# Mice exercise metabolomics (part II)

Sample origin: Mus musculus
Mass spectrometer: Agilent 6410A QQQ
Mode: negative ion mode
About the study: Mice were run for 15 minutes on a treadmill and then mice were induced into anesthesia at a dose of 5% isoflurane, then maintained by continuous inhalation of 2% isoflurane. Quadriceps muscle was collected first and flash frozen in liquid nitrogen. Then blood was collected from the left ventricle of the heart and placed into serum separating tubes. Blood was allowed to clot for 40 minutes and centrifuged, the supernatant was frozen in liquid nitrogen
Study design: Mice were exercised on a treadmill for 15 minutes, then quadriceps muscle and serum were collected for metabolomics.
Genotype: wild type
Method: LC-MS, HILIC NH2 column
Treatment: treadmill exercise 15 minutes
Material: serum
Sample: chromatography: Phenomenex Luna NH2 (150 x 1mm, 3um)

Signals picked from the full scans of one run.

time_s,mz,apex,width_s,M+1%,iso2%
1796,287.917,1.4e3,19,-,-
1796,271.093,8.4e2,9,-,-
1797,171.145,1.5e3,12,-,-
1797,195.818,1.3e3,12,-,-
1797,263.058,1.3e3,19,-,-
1797,364.895,1.1e3,40,-,-
1798,790.543,9.1e2,31,-,-
1798,199.807,8.4e2,7,-,-
1799,134.899,1.8e3,50,-,-
1799,209.939,1.4e3,9,-,-
1802,258.929,2.5e3,4,-,-
1802,209.939,1.4e3,37,-,-
1802,274.058,1.0e3,8,-,-
1802,352.865,9.4e2,5,-,-
1802,130.996,8.4e2,25,-,-
1803,194.914,2.8e3,4,-,-
1803,233.930,1.9e3,13,-,-
1803,284.274,8.8e2,10,-,-
1804,263.061,1.1e3,8,-,-
1804,234.010,8.3e2,5,-,-
1805,256.241,1.5e3,61,-,-
1805,248.049,1.5e3,13,-,-
1806,285.106,3.0e3,42,-,-
1806,283.271,2.9e3,9,-,-
1806,234.927,1.9e3,28,-,-
1806,713.493,1.0e3,63,-,-
1807,263.059,1.5e3,37,-,-
1807,287.914,1.2e3,27,-,-
1807,209.072,1.0e3,9,-,-
1808,417.077,1.2e3,18,-,-
1808,287.918,1.2e3,23,-,-
1809,336.902,1.6e3,50,-,-
1809,196.909,8.6e2,23,-,-
1809,195.039,8.4e2,34,-,-
1810,193.058,2.0e3,35,-,-
1810,274.055,1.4e3,21,-,-
1810,724.488,1.1e3,27,-,-
1810,241.220,1.0e3,49,-,-
1810,330.978,9.0e2,26,-,-
1810,292.893,8.9e2,6,-,-
1811,265.152,1.8e3,36,-,-
1811,180.995,8.4e2,14,-,-
1812,197.810,1.6e3,9,-,-
1813,115.081,1.5e3,48,-,-
1814,345.093,8.7e2,17,-,-
1815,339.039,1.6e3,82,-,-
1815,214.917,8.2e2,26,-,-
1816,171.142,1.9e3,37,-,-
1816,325.024,1.6e3,51,-,-
1816,744.955,1.1e3,57,-,-
1816,280.993,9.7e2,22,-,-
1818,197.812,1.7e3,38,-,-
1818,177.048,9.4e2,7,-,-
1819,292.897,1.2e3,15,-,-
1819,199.809,1.1e3,60,-,-
1820,136.940,1.3e3,25,-,-
1820,345.094,1.1e3,10,-,-
1820,173.962,1.0e3,61,-,-
1821,283.267,3.1e3,36,-,-
1821,196.906,9.4e2,35,-,-
1822,248.046,1.5e3,25,-,-
1822,209.068,1.0e3,19,-,-
1824,124.011,1.1e3,40,-,-
1824,314.910,8.6e2,27,-,-
1824,332.920,8.4e2,61,-,-
1825,312.911,2.0e3,38,-,-
1825,364.889,1.0e3,19,-,-
1826,154.950,3.6e3,14,-,-
1826,713.997,8.6e2,35,-,-
1826,271.163,8.4e2,14,-,-
1827,195.813,1.4e3,31,-,-
1827,726.501,1.0e3,78,38,-
1827,121.033,8.4e2,57,-,-
1828,261.061,3.2e3,38,-,-
1828,157.126,2.9e3,38,-,-
1828,235.184,1.2e3,32,-,-
1830,285.103,2.9e3,30,-,-
1830,176.048,2.5e3,38,-,-
1830,233.927,1.8e3,38,-,-
1830,234.925,1.6e3,15,-,-
1830,177.044,1.1e3,36,-,-
1831,336.901,1.7e3,32,-,-
1831,227.203,1.6e3,20,-,-
1833,292.892,8.6e2,14,-,-
1834,174.958,1.1e3,25,-,-
1835,214.921,8.2e2,9,-,-
1837,193.058,1.6e3,11,-,-
1837,199.174,1.1e3,11,-,-
1837,136.894,9.3e2,37,-,-
1838,233.929,1.6e3,9,-,-
1838,272.887,1.4e3,6,-,-
1839,174.961,9.3e2,5,-,-
1841,209.940,1.4e3,15,-,-
1842,274.056,1.5e3,11,-,-
1843,345.090,9.9e2,21,-,-
1844,417.076,1.4e3,12,34,-
1844,124.015,1.1e3,14,-,-
1845,233.933,1.7e3,10,-,-
1845,272.893,1.2e3,6,-,-
1846,208.080,1.9e3,9,-,-
1846,325.026,1.6e3,25,-,-
1846,263.066,1.2e3,6,-,-
1846,330.984,8.2e2,10,-,-
1848,258.930,2.6e3,11,-,-
1848,157.133,2.1e3,6,-,-
1848,119.030,1.5e3,6,-,-
1848,121.039,9.7e2,6,-,-
1849,134.902,1.6e3,11,-,-
1849,234.932,1.4e3,9,-,-
1849,199.179,9.3e2,10,-,-
1849,292.900,8.9e2,21,-,-
1850,283.272,2.8e3,20,-,-
1850,176.055,2.1e3,9,-,-
1850,193.063,1.9e3,11,-,-
1850,274.061,1.2e3,11,-,-
1850,330.927,1.1e3,10,-,-
1850,160.850,8.3e2,11,-,-
1853,136.944,1.3e3,19,-,-
1855,234.928,1.5e3,10,-,-
1855,209.940,1.4e3,11,-,-
1855,272.890,1.0e3,6,-,-
1855,271.092,8.8e2,30,-,-
1856,261.060,3.0e3,16,-,-
1856,330.922,1.5e3,6,-,-
1856,339.035,1.1e3,21,-,-
1858,248.049,1.8e3,12,-,-
1858,265.155,1.5e3,20,-,-
1858,177.047,9.6e2,20,-,-
1859,136.938,1.2e3,163,-,-
1859,265.151,1.2e3,62,-,-
1859,124.011,1.1e3,20,-,-
1859,144.071,9.2e2,6,-,-
1860,272.887,1.5e3,21,-,-
1860,174.958,1.1e3,128,-,-
1861,154.950,3.5e3,198,-,-
1861,312.912,1.7e3,25,-,-
1861,280.991,8.4e2,7,-,-
1862,235.187,1.1e3,14,-,-
1863,193.057,2.3e3,10,-,-
1863,263.059,1.3e3,32,-,-
1864,227.204,1.5e3,24,-,-
1864,173.960,9.0e2,29,-,-
1864,214.916,8.4e2,21,-,-
1865,234.926,1.6e3,69,-,-
1865,314.910,9.0e2,16,-,-
1866,364.892,9.3e2,32,-,-
1867,271.162,9.5e2,30,-,-
1867,292.893,9.2e2,19,-,-
1868,287.913,1.2e3,13,-,-
1870,209.070,9.8e2,15,-,-
1870,233.002,9.5e2,5,-,-
1871,193.059,2.0e3,11,-,-
1871,199.812,8.6e2,14,-,-
1872,235.184,1.2e3,16,-,-
1873,326.031,1.0e3,21,-,-
1873,725.997,1.0e3,42,-,-
1874,341.037,8.1e2,19,-,-
1875,330.921,1.3e3,43,-,-
1876,261.063,3.0e3,10,-,-
1876,316.067,9.3e2,29,-,-
1878,325.021,1.8e3,67,-,-
1878,134.900,1.4e3,11,-,-
1878,199.172,9.6e2,14,-,-
1878,330.975,8.8e2,24,-,-
1879,233.931,1.7e3,24,-,-
1881,209.073,9.3e2,9,-,-
1882,208.074,2.0e3,49,-,-
1883,197.813,2.0e3,41,-,-
1883,177.044,1.2e3,54,-,-
1883,115.082,1.2e3,8,-,-
1884,256.241,1.4e3,37,-,-
1884,199.173,1.1e3,50,-,-
1885,235.187,1.1e3,10,-,-
1886,176.048,2.7e3,115,-,-
1886,209.937,1.3e3,57,-,-
1888,258.924,2.6e3,78,-,-
1890,209.070,1.1e3,22,-,-
1890,271.089,8.5e2,18,-,-
1891,417.076,1.5e3,49,-,-
1891,196.906,1.1e3,11,-,-
1891,314.911,8.2e2,15,-,-
1893,283.267,3.3e3,203,-,-
1893,157.126,2.6e3,63,-,-
1893,248.047,1.6e3,62,-,-
1893,235.184,1.2e3,51,-,-
1893,694.957,8.2e2,121,-,-
1895,195.814,1.9e3,145,-,-
1895,241.222,9.0e2,20,-,-
1896,312.910,1.6e3,25,-,-
1896,256.238,1.3e3,23,-,-
1897,173.960,1.1e3,32,-,-
1899,241.218,9.2e2,10,-,-
1900,292.894,8.8e2,46,-,-
1901,274.055,1.5e3,62,-,-
1901,271.160,8.6e2,23,-,-
1902,417.073,1.6e3,15,-,-
1902,287.914,1.4e3,76,-,-
1902,272.885,1.2e3,13,-,-
1903,330.083,8.5e2,21,-,-
1904,233.927,1.8e3,42,-,-
1905,209.067,1.1e3,7,-,-
1909,193.057,2.2e3,109,-,-
1910,227.206,1.3e3,9,-,-
1912,134.897,2.1e3,107,-,-
1912,124.010,1.2e3,47,-,-
1912,199.808,1.1e3,100,-,-
1913,339.037,1.5e3,43,-,-
1917,312.910,1.9e3,117,29,48
1918,327.021,8.6e2,21,-,-
1919,325.025,1.5e3,12,-,-
1919,136.895,8.4e2,23,-,-
1920,330.978,8.4e2,11,-,-
1921,256.241,1.6e3,17,-,-
1923,143.111,1.8e3,133,-,-
1923,209.070,1.2e3,26,-,-
1924,285.104,3.0e3,72,-,-
1925,256.238,1.4e3,52,-,-
1927,171.141,1.7e3,98,-,-
1927,364.891,1.1e3,71,-,-
1928,250.041,8.4e2,11,-,-
1929,157.126,2.7e3,25,-,-
1929,214.916,9.8e2,72,-,-
1931,208.073,2.2e3,21,-,-
1931,234.925,1.6e3,36,-,-
1933,330.084,8.7e2,20,-,-
1934,227.204,1.2e3,34,-,-
1934,265.152,1.2e3,24,-,-
1934,241.219,8.3e2,42,-,-
1935,280.988,1.1e3,14,-,-
1936,177.046,1.2e3,31,-,-
1940,209.937,1.5e3,31,-,-
1940,265.150,9.3e2,19,-,-
1941,744.954,1.0e3,208,-,-
1941,129.095,9.7e2,31,-,-
1941,314.909,9.5e2,25,-,-
1941,280.991,8.3e2,21,-,-
1942,197.810,1.8e3,79,-,-
1944,330.921,1.3e3,86,-,-
1946,171.142,1.9e3,22,-,-
1946,124.012,8.6e2,9,-,-
1947,329.096,8.2e2,19,-,-
1948,209.937,1.6e3,29,-,-
1949,275.108,8.8e2,20,-,-
1949,173.959,8.5e2,29,-,-
1951,141.018,9.4e2,78,-,-
1952,331.098,8.9e2,12,-,-
1954,284.270,8.3e2,61,-,-
1955,157.127,2.6e3,18,-,-
1956,258.923,2.4e3,31,-,-
1956,263.057,1.8e3,82,-,-
1956,208.075,1.8e3,15,-,-
1957,248.046,1.9e3,36,-,-
1960,316.067,8.3e2,42,-,-
1962,258.922,2.3e3,6,28,-
1962,325.023,1.7e3,49,-,-
1962,235.183,1.2e3,20,-,-
1962,265.149,8.7e2,6,-,-
1965,271.164,9.2e2,6,-,-
1965,234.006,8.2e2,80,-,-
1966,272.885,1.2e3,51,-,-
1966,329.094,8.6e2,20,-,-
1966,314.904,8.4e2,12,-,-
1967,265.153,9.6e2,7,-,-
1967,271.087,8.4e2,21,-,-
1968,209.071,1.0e3,13,-,-
1969,256.238,1.4e3,70,-,-
1969,314.908,1.0e3,51,-,-
1971,227.203,1.1e3,8,-,-
1972,232.999,1.1e3,20,-,-
1973,208.074,2.0e3,25,-,-
1973,263.058,1.6e3,10,-,-
1973,341.036,1.1e3,27,-,-
1974,248.046,1.8e3,14,-,-
1974,162.842,1.0e3,38,-,-
1974,214.917,8.9e2,32,-,-
1974,326.032,8.6e2,20,-,-
1976,327.021,8.8e2,16,-,-
1977,288.913,2.6e3,42,-,-
1977,230.989,9.1e2,42,-,-
1978,233.926,1.7e3,19,-,-
1979,209.939,1.2e3,11,-,-
1980,287.914,1.0e3,34,-,-
1981,194.909,2.0e3,101,19,-
1981,329.097,9.9e2,29,-,-
1981,199.175,8.6e2,12,-,-
1982,258.923,2.4e3,69,-,-
1983,263.058,1.4e3,7,-,-
1983,336.905,1.2e3,10,-,-
1983,227.205,1.2e3,6,-,-
1983,129.096,8.4e2,6,-,-
1984,272.887,9.6e2,24,-,-
1985,134.897,2.0e3,100,-,-
1985,171.141,1.9e3,29,-,-
1987,250.042,8.5e2,18,-,-
1991,209.072,1.0e3,16,-,-
1992,115.079,1.5e3,203,-,-
1993,234.925,1.5e3,73,-,-
1995,316.064,9.3e2,70,-,-
1995,265.151,9.2e2,50,-,-
1996,330.922,1.3e3,36,-,-
1997,257.927,9.1e2,11,-,-
1997,326.036,8.2e2,10,-,-
1998,193.056,2.3e3,64,-,-
1998,263.056,1.7e3,26,-,-
1998,345.092,1.3e3,157,-,-
1998,235.182,9.6e2,11,-,-
1999,209.069,1.0e3,11,-,-
1999,196.907,9.2e2,19,-,-
1999,174.955,8.8e2,10,-,-
2001,241.220,9.4e2,10,-,-
2001,233.001,8.6e2,11,-,-
2002,288.910,2.7e3,13,-,-
2005,272.884,8.3e2,9,-,-
2006,235.183,1.2e3,28,-,-
2006,173.959,1.0e3,25,-,-
2007,314.910,9.3e2,21,-,-
2009,209.067,1.0e3,11,-,-
2010,199.807,1.1e3,71,-,-
2014,997.015,1.4e3,41,-,-
2014,199.173,1.0e3,75,-,-
2015,330.920,1.2e3,17,-,-
2015,345.087,9.9e2,9,-,-
2017,287.915,1.1e3,38,-,-
2017,329.092,8.7e2,24,-,-
2018,195.812,1.7e3,34,-,-
2019,197.810,2.1e3,87,-,-
2019,339.035,1.4e3,52,-,-
2020,171.141,1.8e3,79,-,-
2020,794.952,8.9e2,22,-,-
2020,284.268,8.5e2,43,-,-
2021,209.071,9.1e2,22,-,-
2021,326.031,8.5e2,78,-,-
2021,271.162,8.2e2,13,-,-
2022,248.045,1.9e3,70,-,-
2023,190.018,9.7e2,14,-,-
2024,177.044,1.2e3,44,-,-
2024,272.885,8.3e2,28,-,-
2025,326.026,1.1e3,6,-,-
2025,241.218,8.5e2,4,-,-
2025,327.022,8.2e2,10,-,-
2026,261.059,3.6e3,164,-,-
2026,157.125,3.0e3,111,10,-
2026,336.900,1.3e3,77,-,-
2028,130.995,9.2e2,77,-,-
2028,160.843,8.2e2,18,-,-
2029,195.816,1.7e3,6,-,-
2030,263.058,1.5e3,25,-,-
2030,194.911,1.5e3,9,-,-
2030,330.925,1.2e3,4,-,-
2031,176.050,2.1e3,7,-,-
2031,233.928,1.2e3,20,-,-
2033,227.203,1.4e3,18,-,-
2033,235.187,9.9e2,7,-,-
2033,250.043,8.8e2,55,-,-
2034,285.101,2.6e3,10,-,-
2034,233.925,1.2e3,12,-,-
2034,345.092,1.1e3,31,-,-
2034,209.068,9.1e2,21,-,-
2035,261.059,3.4e3,21,-,-
2035,197.808,2.0e3,8,-,-
2037,274.054,1.9e3,114,-,-
2037,121.032,8.8e2,27,-,-
2037,232.995,8.6e2,6,-,-
2037,234.005,8.3e2,41,-,-
2038,174.956,9.2e2,12,-,-
2039,209.936,1.4e3,85,-,-
2039,265.151,8.5e2,27,-,-
2041,235.184,1.2e3,18,-,-
2042,330.083,8.5e2,80,-,-
2043,312.909,1.5e3,22,-,-
2043,177.041,9.7e2,9,-,-
2044,143.110,1.9e3,43,-,-
2044,197.811,1.6e3,9,-,-
2045,330.921,1.4e3,36,-,-
2045,256.240,1.3e3,27,-,-
2045,160.845,9.4e2,7,-,-
2047,325.022,1.9e3,82,-,-
2047,230.989,1.1e3,30,-,-
2047,287.916,9.5e2,17,-,-
2048,263.055,1.6e3,30,-,-
2048,173.958,8.5e2,14,-,-
2050,174.959,8.5e2,44,-,-
2050,271.086,8.3e2,12,-,-
2051,285.103,3.2e3,129,-,-
2051,284.271,9.2e2,33,-,-
2052,345.089,1.1e3,8,-,-
2055,234.925,1.4e3,43,-,-
2056,329.096,9.0e2,67,-,-
2057,288.915,2.2e3,9,-,-
2057,272.887,8.2e2,31,-,-
2058,1031.979,1.1e3,7,-,-
2058,327.018,1.0e3,12,-,-
2059,312.912,1.4e3,12,-,-
2059,233.925,1.2e3,10,-,-
2059,329.099,9.5e2,16,-,-
2059,136.937,8.6e2,12,-,-
2060,195.817,1.4e3,9,-,-
2061,130.995,1.1e3,25,-,-
2063,248.048,2.1e3,14,-,-
2063,134.899,1.6e3,11,-,-
